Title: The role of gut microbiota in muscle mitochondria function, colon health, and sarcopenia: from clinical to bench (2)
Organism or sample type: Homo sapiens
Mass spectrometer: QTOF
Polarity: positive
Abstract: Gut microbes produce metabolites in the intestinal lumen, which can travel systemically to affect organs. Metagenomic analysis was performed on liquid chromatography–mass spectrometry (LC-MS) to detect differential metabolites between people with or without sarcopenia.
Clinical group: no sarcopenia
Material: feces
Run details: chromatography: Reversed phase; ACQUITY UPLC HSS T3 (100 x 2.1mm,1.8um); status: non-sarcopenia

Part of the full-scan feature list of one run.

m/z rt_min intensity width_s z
267.158 4.64 4.7e2 9 -
199.133 4.64 4.2e2 3 -
113.060 4.64 4.1e2 2 -
95.086 4.64 3.9e2 9 -
197.117 4.64 3.6e2 9 -
179.106 4.64 2.8e2 7 -
397.125 4.65 5.2e2 2 -
325.199 4.65 3.5e2 2 -
197.153 4.66 4.7e2 4 -
227.127 4.66 4.1e2 3 -
251.163 4.66 3.8e2 9 -
269.137 4.66 3.4e2 8 -
157.974 4.66 3.4e2 6 -
548.378 4.66 6.3e2 5 -
262.981 4.66 3.7e2 4 -
310.207 4.66 2.6e2 2 -
413.120 4.67 1.2e3 2 -
373.123 4.67 5.2e2 2 -
344.279 4.68 1.4e3 3 -
136.076 4.68 5.6e2 2 -
326.269 4.68 4.7e2 2 -
205.060 4.69 1.4e3 3 -
155.047 4.69 7.3e2 2 -
127.015 4.69 7.1e2 2 -
102.969 4.69 3.1e2 6 -
356.254 4.70 1.1e3 3 -
615.311 4.70 9.7e2 7 1
164.070 4.70 5.9e2 9 -
155.975 4.70 3.0e2 8 -
315.137 4.71 5.7e2 6 -
635.279 4.72 4.2e2 4 -
321.144 4.73 5.1e2 2 -
267.120 4.74 6.8e2 3 -
357.117 4.74 3.6e2 2 -
453.306 4.77 1.2e3 4 1
475.288 4.77 3.8e2 2 -
102.969 4.78 2.9e2 9 -
187.065 4.79 4.6e2 35 -
589.300 4.81 6.6e2 8 -
321.176 4.81 3.5e2 2 -
